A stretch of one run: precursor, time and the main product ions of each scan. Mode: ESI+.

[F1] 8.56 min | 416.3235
Major (above 50% of base peak): m/z 341.102 / 285.039
Moderate (10-50%): m/z 342.104 / 286.042 / 257.043
Minor (below 10%): m/z 398.313 / 397.309 / 397.162 / 343.107 / 323.090 / 308.066 / 287.043 / 258.046 / 213.163 / 145.100

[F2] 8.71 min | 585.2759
Major (above 50% of base peak): m/z 155.070
Moderate (10-50%): m/z 365.269 / 343.169 / 299.130 / 173.081 / 141.054 / 135.078 / 127.076 / 99.045
Minor (below 10%): m/z 503.235 / 425.269 / 346.205 / 319.227 / 306.173 / 179.104 / 131.072 / 110.038 / 95.051

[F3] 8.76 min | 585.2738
Major (above 50% of base peak): m/z 155.070
Moderate (10-50%): m/z 522.196 / 442.133 / 365.268 / 355.115 / 339.266 / 298.088 / 290.220 / 276.122 / 240.072 / 205.104 / 160.125 / 159.061 / 141.057 / 127.109 / 125.057 / 99.042 / 95.048

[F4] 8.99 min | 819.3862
Major (above 50% of base peak): m/z 155.070
Moderate (10-50%): m/z 541.272 / 411.180 / 374.149 / 217.106 / 213.108 / 205.104 / 199.090 / 177.112 / 173.080 / 159.059 / 156.071 / 141.056 / 125.057 / 117.084 / 113.054 / 111.046 / 99.044

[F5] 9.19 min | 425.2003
Major (above 50% of base peak): m/z 369.094 / 313.034
Moderate (10-50%): m/z 371.112 / 353.099 / 315.035 / 314.039 / 151.074
Minor (below 10%): m/z 410.167 / 372.111 / 370.105 / 355.113 / 311.060 / 299.054 / 298.001 / 187.147 / 183.124 / 133.104 / 99.045

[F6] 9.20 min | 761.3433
Major (above 50% of base peak): m/z 155.070
Moderate (10-50%): m/z 758.458 / 462.140 / 317.121 / 293.149 / 191.091 / 173.082 / 159.090 / 156.073 / 153.041 / 143.111 / 141.054 / 125.966 / 125.062 / 111.042 / 99.047 / 95.050
Minor (below 10%): m/z 140.072

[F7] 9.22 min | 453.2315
Major (above 50% of base peak): m/z 155.071
Moderate (10-50%): m/z 301.211 / 206.145 / 189.193 / 189.160 / 185.127 / 175.146 / 165.093 / 161.137 / 147.115 / 143.068 / 141.054 / 140.043 / 119.086 / 109.098 / 99.046 / 95.047 / 68.095

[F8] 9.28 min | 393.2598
Major (above 50% of base peak): m/z 393.258 / 155.070
Moderate (10-50%): m/z 341.099 / 340.090 / 339.094 / 333.146 / 323.085 / 271.056 / 173.079 / 99.045 / 95.048
Minor (below 10%): m/z 335.193 / 331.143 / 205.106 / 159.000 / 156.067 / 125.061 / 109.028

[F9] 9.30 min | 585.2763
Major (above 50% of base peak): m/z 155.069
Moderate (10-50%): m/z 583.250 / 537.251 / 423.156 / 407.155 / 293.206 / 206.103 / 156.069 / 141.056 / 127.072 / 114.060 / 93.028
Minor (below 10%): m/z 491.197 / 328.165 / 292.156 / 250.179 / 142.061 / 137.913

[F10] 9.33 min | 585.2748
Major (above 50% of base peak): m/z 537.233 / 155.070
Moderate (10-50%): m/z 538.241 / 519.201 / 491.202 / 407.145 / 355.267 / 293.207 / 231.172 / 205.107 / 173.079 / 157.075 / 156.075 / 141.053 / 127.076 / 125.061 / 113.061 / 99.042

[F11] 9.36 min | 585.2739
Major (above 50% of base peak): m/z 155.070
Moderate (10-50%): m/z 583.243 / 537.240 / 519.206 / 493.194 / 491.195 / 475.202 / 407.142 / 329.200 / 265.252 / 209.173 / 205.100 / 180.095 / 173.077 / 139.123 / 127.042 / 125.063 / 99.046

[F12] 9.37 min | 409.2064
Major (above 50% of base peak): m/z 407.149 / 355.117 / 155.070
Moderate (10-50%): m/z 395.146 / 389.136 / 377.105 / 355.155 / 353.101 / 335.089 / 322.080 / 321.081 / 299.051 / 195.146 / 173.130 / 173.081 / 156.072 / 125.058 / 99.046

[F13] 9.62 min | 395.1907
Major (above 50% of base peak): m/z 285.039 / 155.069
Moderate (10-50%): m/z 353.183 / 342.100 / 341.098 / 339.087 / 335.170 / 323.082 / 286.042 / 269.046 / 257.048 / 205.107 / 156.077 / 127.074 / 125.062 / 99.044 / 97.068 / 95.049

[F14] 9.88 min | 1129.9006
Major (above 50% of base peak): m/z 359.295
Moderate (10-50%): m/z 360.298 / 341.283
Minor (below 10%): m/z 361.300 / 342.286 / 323.273 / 263.200 / 249.184 / 245.226 / 223.169 / 209.154 / 195.138 / 191.179 / 177.163 / 169.122 / 163.148 / 149.132

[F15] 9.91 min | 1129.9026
Major (above 50% of base peak): m/z 359.296
Moderate (10-50%): m/z 360.298 / 341.284
Minor (below 10%): m/z 361.300 / 342.286 / 323.273 / 263.201 / 249.184 / 245.226 / 237.184 / 223.168 / 209.154 / 195.138 / 191.179 / 177.163 / 169.122 / 163.148 / 149.132

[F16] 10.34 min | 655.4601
Major (above 50% of base peak): m/z 355.192 / 337.183
Moderate (10-50%): m/z 655.458 / 357.215 / 356.195 / 353.185 / 339.188 / 338.187 / 336.197 / 335.166 / 323.261 / 283.264 / 265.248 / 261.220 / 243.204 / 135.115 / 121.102
Minor (below 10%): m/z 103.040

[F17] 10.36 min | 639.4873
Major (above 50% of base peak): m/z 357.228
Moderate (10-50%): m/z 639.492 / 581.372 / 581.337 / 580.357 / 579.362 / 519.351 / 512.327 / 375.241 / 358.244 / 357.972 / 339.219 / 337.182 / 326.309 / 321.208 / 179.146 / 155.107 / 155.074

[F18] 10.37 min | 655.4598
Major (above 50% of base peak): m/z 355.192 / 337.181
Moderate (10-50%): m/z 655.454 / 356.197 / 353.201 / 338.186 / 335.185 / 283.259 / 265.253 / 261.220
Minor (below 10%): m/z 653.406 / 373.200 / 372.187 / 353.161 / 336.185 / 248.234 / 243.209 / 177.112

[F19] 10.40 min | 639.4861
Major (above 50% of base peak): m/z 357.231 / 339.219
Moderate (10-50%): m/z 579.365 / 579.232 / 461.370 / 376.253 / 375.237 / 373.230 / 355.215 / 343.224 / 340.225 / 337.197 / 333.762 / 327.236 / 323.268 / 321.210 / 199.093 / 133.095

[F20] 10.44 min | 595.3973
Major (above 50% of base peak): m/z 595.396
Moderate (10-50%): m/z 321.238
Minor (below 10%): m/z 551.263 / 527.319 / 496.333 / 495.342 / 344.170 / 343.172 / 340.228 / 322.244 / 299.255 / 297.238 / 293.209 / 291.237 / 282.090 / 241.145 / 97.068 / 95.087

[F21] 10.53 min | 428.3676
Major (above 50% of base peak): m/z 428.373 / 165.089
Moderate (10-50%): m/z 395.148 / 371.175 / 369.313 / 369.292 / 369.255 / 355.113 / 341.106 / 339.090 / 337.231 / 300.071 / 297.031 / 285.042 / 191.102 / 166.093 / 151.074 / 109.100

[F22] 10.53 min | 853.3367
Major (above 50% of base peak): m/z 835.328 / 425.158 / 367.116
Moderate (10-50%): m/z 853.333 / 837.349 / 836.335 / 764.265 / 763.263 / 745.266 / 723.235 / 721.227 / 707.212 / 426.165 / 407.146 / 369.100 / 368.133 / 355.121 / 155.066

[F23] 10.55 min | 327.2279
Major (above 50% of base peak): m/z 327.231
Moderate (10-50%): m/z 306.945 / 295.127 / 277.117 / 238.071 / 231.208 / 219.141 / 215.186 / 207.093 / 194.163 / 191.107 / 186.227 / 174.150 / 133.103 / 125.053 / 109.098 / 105.071 / 78.985

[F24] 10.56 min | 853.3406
Major (above 50% of base peak): m/z 836.335 / 835.327 / 745.261 / 425.160 / 367.118
Moderate (10-50%): m/z 853.341 / 837.320 / 763.277 / 746.261 / 721.228 / 707.214 / 426.168 / 409.162 / 407.143 / 383.145 / 369.091 / 368.120 / 355.116

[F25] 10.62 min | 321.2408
Major (above 50% of base peak): m/z 321.238
Moderate (10-50%): m/z 261.134 / 257.246 / 257.192 / 216.091 / 201.162 / 185.153 / 174.132 / 173.123 / 163.979 / 162.131 / 123.120 / 107.099 / 99.040
Minor (below 10%): m/z 277.144 / 182.157 / 149.127 / 141.130

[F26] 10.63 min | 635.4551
Major (above 50% of base peak): m/z 355.215
Moderate (10-50%): m/z 635.455 / 374.235 / 373.226 / 356.218 / 338.206 / 337.206 / 321.237
Minor (below 10%): m/z 375.224 / 373.324 / 349.268 / 340.988 / 337.089 / 335.193 / 335.128 / 322.236 / 247.202 / 146.092

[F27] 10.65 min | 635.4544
Major (above 50% of base peak): m/z 355.212 / 337.208
Moderate (10-50%): m/z 635.458 / 373.227 / 356.218 / 349.276 / 338.211 / 335.125 / 321.236
Minor (below 10%): m/z 465.171 / 374.235 / 373.269 / 373.146 / 371.197 / 353.174 / 339.226 / 225.089 / 124.081

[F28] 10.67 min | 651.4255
Major (above 50% of base peak): m/z 371.187
Moderate (10-50%): m/z 651.435 / 373.192 / 372.190 / 369.187 / 355.180 / 354.173 / 353.176 / 351.180 / 350.269 / 321.234
Minor (below 10%): m/z 370.186 / 352.173 / 351.269 / 337.212 / 335.173 / 304.264 / 173.012

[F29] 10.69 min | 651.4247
Major (above 50% of base peak): m/z 372.190 / 371.187 / 353.175 / 321.241
Moderate (10-50%): m/z 651.424 / 649.421 / 373.186 / 370.184 / 369.194 / 369.159 / 354.176 / 353.227 / 351.310 / 351.169 / 350.267 / 229.048 / 227.037 / 215.059

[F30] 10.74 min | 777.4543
Major (above 50% of base peak): m/z 479.203 / 321.238
Moderate (10-50%): m/z 480.208 / 322.244
Minor (below 10%): m/z 482.215 / 481.375 / 481.349 / 481.206 / 479.344 / 425.146 / 424.138 / 423.353 / 423.138 / 323.285 / 323.245 / 155.068

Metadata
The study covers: Homo sapiens, Rattus norvegicus
Instrument: maXis
Preparation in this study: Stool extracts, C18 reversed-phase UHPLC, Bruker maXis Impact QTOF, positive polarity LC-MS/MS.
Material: stool
Method: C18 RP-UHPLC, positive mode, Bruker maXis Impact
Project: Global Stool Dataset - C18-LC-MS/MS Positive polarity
